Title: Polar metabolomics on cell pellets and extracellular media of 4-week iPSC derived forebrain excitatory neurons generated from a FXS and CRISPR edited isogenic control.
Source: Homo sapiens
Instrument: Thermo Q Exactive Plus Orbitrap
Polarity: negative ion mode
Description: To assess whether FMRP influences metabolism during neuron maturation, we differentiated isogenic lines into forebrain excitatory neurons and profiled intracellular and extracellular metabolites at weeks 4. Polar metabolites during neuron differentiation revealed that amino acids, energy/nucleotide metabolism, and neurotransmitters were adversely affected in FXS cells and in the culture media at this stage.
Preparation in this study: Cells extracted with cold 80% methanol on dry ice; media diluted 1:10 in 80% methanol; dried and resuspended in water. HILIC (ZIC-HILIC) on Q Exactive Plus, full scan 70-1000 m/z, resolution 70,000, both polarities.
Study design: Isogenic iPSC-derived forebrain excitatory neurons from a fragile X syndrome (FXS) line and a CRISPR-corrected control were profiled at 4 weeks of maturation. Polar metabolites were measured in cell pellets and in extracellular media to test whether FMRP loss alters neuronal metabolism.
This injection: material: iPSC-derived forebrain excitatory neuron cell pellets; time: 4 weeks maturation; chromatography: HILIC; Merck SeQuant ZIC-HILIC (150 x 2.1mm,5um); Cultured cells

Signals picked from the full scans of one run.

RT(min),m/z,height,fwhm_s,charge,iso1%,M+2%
8.81,223.073,9.4e4,3,-,-,-
8.81,180.077,9.4e4,7,-,-,-
8.81,149.035,8.9e4,7,-,-,-
8.81,199.073,8.8e4,9,-,-,-
8.81,257.116,8.8e4,5,-,-,-
8.81,107.037,8.7e4,13,-,-,-
8.81,140.071,8.1e4,45,-,-,-
8.82,334.126,3.9e5,11,1,12,2
8.84,158.035,8.5e4,9,-,-,-
8.86,365.048,8.7e4,8,1,7,-
8.89,393.095,9.1e4,14,1,9,-
8.89,415.077,8.3e4,14,1,6,-
8.91,119.034,1.2e5,61,-,-,-
8.91,175.024,1.1e5,12,-,-,-
8.91,158.081,8.6e4,42,-,-,-
8.93,487.101,5.0e5,13,1,13,-
8.93,428.027,3.1e5,12,1,13,-
8.93,429.059,1.2e5,10,1,10,-
8.93,294.994,1.1e5,14,-,-,-
8.94,323.029,1.5e5,10,1,16,-
8.96,135.029,3.4e5,13,-,-,-
8.96,177.040,9.3e4,36,-,-,-
8.96,163.024,8.9e4,14,-,-,-
8.96,328.981,8.3e4,10,-,-,-
8.96,421.065,6.8e5,10,-,-,-
8.96,632.101,1.6e5,9,1,17,4
8.98,192.017,3.8e5,13,-,-,-
8.98,120.980,2.1e5,13,-,-,-
8.98,289.995,1.0e5,9,-,-,-
8.98,251.004,9.8e4,14,-,-,-
8.98,604.132,8.3e4,12,-,-,-
8.98,105.018,8.0e4,68,-,-,-
9.01,85.028,4.7e5,29,-,-,-
9.01,165.040,3.5e5,27,-,-,-
9.01,258.039,3.3e5,10,1,7,-
9.01,443.047,2.3e5,13,1,11,-
9.01,288.006,2.2e5,12,-,-,-
9.01,654.084,1.3e5,9,1,15,-
9.01,401.058,1.1e5,8,-,-,-
9.01,231.998,9.6e4,16,1,5,-
9.03,99.007,3.5e5,25,-,-,-
9.03,168.990,8.4e4,10,-,-,-
9.03,613.141,6.7e5,10,1,23,6
9.03,273.038,1.4e5,14,1,4,-
9.05,232.010,5.3e5,16,1,6,-
9.05,111.008,5.2e5,25,-,-,-
9.05,390.982,1.1e5,17,1,29,-
9.05,372.971,1.1e5,13,1,10,5
9.05,136.990,1.0e5,17,-,-,-
9.08,116.034,2.5e5,19,-,-,-
9.08,203.067,2.0e5,16,-,-,-
9.08,74.992,1.3e5,27,-,-,-
9.08,272.003,1.1e5,17,-,-,-
9.10,131.035,6.6e5,16,-,-,-
9.10,94.003,1.6e5,9,-,-,-
9.10,150.030,1.3e5,13,-,-,-
9.10,158.046,1.3e5,9,-,-,-
9.10,214.073,1.3e5,16,-,-,-
9.10,188.057,1.2e5,13,-,-,-
9.10,120.019,1.2e5,13,-,-,-
9.10,132.019,1.1e5,9,-,-,-
9.10,200.094,1.0e5,14,-,-,-
9.10,203.093,9.5e4,14,-,-,-
9.10,104.024,9.4e4,10,-,-,-
9.15,172.957,6.4e5,12,-,-,-
9.15,154.946,2.2e5,10,-,-,-
9.15,165.018,9.4e4,106,-,-,-
9.15,171.040,9.2e4,22,-,-,-
9.15,181.071,8.8e4,35,-,-,-
9.15,162.959,8.6e4,10,-,-,-
9.15,176.043,8.4e4,7,-,-,-
9.15,80.010,8.1e4,39,-,-,-
9.18,155.065,1.3e5,17,-,-,-
9.20,201.986,9.8e4,9,-,-,-
9.22,161.993,1.5e5,12,-,-,-
9.23,229.083,2.6e5,10,1,11,-
9.25,233.078,2.1e5,18,1,4,-
9.25,167.996,1.2e5,13,-,-,-
9.25,142.015,9.2e4,14,-,-,-
9.25,303.013,6.9e5,7,1,4,3
9.25,275.125,4.0e5,9,1,13,1
9.25,247.031,1.6e5,10,-,-,-
9.27,217.989,3.8e5,10,-,-,-
9.27,444.033,2.1e5,7,1,7,-
9.27,466.015,1.3e5,6,1,8,-
9.27,260.089,9.7e4,10,-,-,-
9.28,295.967,2.3e5,8,-,-,-
9.28,340.998,2.0e5,7,1,4,2
9.30,113.023,4.0e5,29,-,-,-
9.30,175.024,1.3e5,10,-,-,-
9.30,395.064,1.5e5,6,1,19,-
9.32,135.029,6.3e5,6,-,-,-
9.32,131.035,4.5e5,6,-,-,-
9.32,259.971,4.0e5,6,-,-,-
9.32,297.956,2.6e5,4,-,-,-
9.32,103.002,2.4e5,16,-,-,-
9.32,400.990,1.6e5,5,-,-,-
9.32,219.978,1.2e5,12,-,-,-
9.32,234.914,1.0e5,4,-,-,-
9.32,219.062,9.3e4,10,-,-,-
9.32,252.924,1.3e5,4,-,-,-
9.34,291.013,1.3e5,16,-,-,-
9.34,298.998,1.2e5,6,-,-,-
9.34,377.922,8.2e4,7,-,-,-
9.35,357.948,2.0e5,7,-,-,-
9.35,335.966,1.2e5,6,-,-,-
9.42,80.964,4.2e5,33,-,-,-
9.42,261.109,1.7e5,13,-,-,-
9.42,133.065,1.2e5,4,-,-,-
9.42,457.889,1.1e5,10,-,-,-
9.42,136.948,9.2e4,20,-,-,-
9.44,150.066,6.6e5,26,-,-,-
9.44,110.035,5.2e5,16,-,-,-
9.44,90.008,4.7e5,7,-,-,-
9.44,96.965,2.4e5,7,-,-,-
9.44,134.071,2.4e5,16,-,-,-
9.44,108.055,2.3e5,16,-,-,-
9.44,191.057,2.0e5,6,-,-,-
9.44,94.003,2.0e5,7,-,-,-
9.44,161.082,1.8e5,26,-,-,-
9.44,133.007,1.5e5,6,-,-,-
9.44,176.046,1.3e5,26,-,-,-
9.44,229.084,1.2e5,4,-,-,-
9.44,241.084,1.2e5,4,-,-,-
9.44,104.024,1.2e5,13,-,-,-
9.44,433.943,9.8e4,9,-,-,-
9.44,227.106,9.0e4,2,-,-,-
9.44,100.003,8.7e4,16,-,-,-
9.44,94.040,8.3e4,4,-,-,-
9.44,244.084,8.1e4,4,-,-,-
9.44,141.091,8.1e4,13,-,-,-
9.46,98.973,3.1e5,19,-,-,-
9.49,512.823,5.3e5,13,1,6,4
9.49,210.007,4.5e5,12,-,-,-
9.49,390.901,4.0e5,16,-,-,-
9.49,135.017,3.4e5,13,-,-,-
9.49,238.977,2.9e5,13,-,-,-
9.49,71.012,2.6e5,16,-,-,-
9.49,196.950,2.5e5,16,-,-,-
9.49,265.148,2.3e5,23,-,-,-
9.49,436.828,1.4e5,19,-,-,-
9.49,488.878,1.1e5,10,-,-,-
9.51,412.883,4.2e5,20,-,-,-
9.51,152.046,1.6e5,26,-,-,-
9.51,76.003,1.5e5,7,-,-,-
9.51,72.992,1.3e5,16,-,-,-
9.51,610.800,9.9e4,13,1,5,-
9.51,326.188,8.6e4,23,-,-,-
9.54,186.078,6.7e5,9,-,-,-
9.54,90.008,6.6e5,9,-,-,-
9.54,175.062,6.6e5,9,-,-,-
9.54,147.067,5.8e5,16,-,-,-
9.54,108.019,5.0e5,13,-,-,-
9.54,162.066,4.9e5,14,-,-,-
9.54,189.078,4.7e5,14,-,-,-
9.54,144.056,4.6e5,9,-,-,-
9.54,172.062,4.6e5,9,-,-,-
9.54,93.008,4.3e5,10,-,-,-
9.54,187.062,4.1e5,10,-,-,-
9.54,149.046,4.0e5,16,-,-,-
9.54,160.051,3.9e5,9,-,-,-
9.54,202.073,3.8e5,9,-,-,-
9.54,198.078,3.7e5,14,-,-,-
9.54,146.071,3.6e5,13,-,-,-
9.54,146.035,3.3e5,16,-,-,-
9.54,173.083,3.3e5,9,-,-,-
9.54,173.046,3.2e5,10,-,-,-
9.54,190.073,3.1e5,10,-,-,-
9.54,119.024,3.1e5,10,-,-,-
9.54,116.024,2.9e5,13,-,-,-
9.54,184.062,2.9e5,9,-,-,-
9.54,214.073,2.7e5,10,-,-,-
9.54,158.046,2.6e5,9,-,-,-
9.54,185.082,2.6e5,10,-,-,-
9.54,135.055,2.6e5,26,-,-,-
9.54,125.023,2.3e5,16,-,-,-
9.54,96.055,2.2e5,26,-,-,-
9.54,156.056,2.2e5,9,-,-,-
9.54,201.078,2.2e5,14,-,-,-
9.54,164.046,2.2e5,14,-,-,-
9.54,188.057,2.2e5,9,-,-,-
9.54,158.071,2.1e5,6,-,-,-
9.54,228.089,2.1e5,8,-,-,-
9.54,123.019,2.1e5,16,-,-,-
9.54,174.066,2.1e5,9,-,-,-
9.54,119.060,2.0e5,10,-,-,-
9.54,166.061,2.0e5,26,-,-,-
9.54,196.062,1.9e5,9,-,-,-
9.54,225.089,1.9e5,8,-,-,-
9.54,200.094,1.9e5,13,-,-,-
9.54,164.082,1.9e5,13,-,-,-
9.54,212.094,1.9e5,13,-,-,-
9.54,138.030,1.8e5,14,-,-,-
9.54,339.200,1.8e5,25,-,-,-
9.54,89.013,1.8e5,9,-,-,-
9.54,117.020,1.7e5,6,-,-,-
9.54,159.030,1.7e5,14,-,-,-
9.54,155.035,1.7e5,6,-,-,-
9.54,205.073,1.7e5,13,-,-,-
9.54,204.089,1.7e5,13,-,-,-
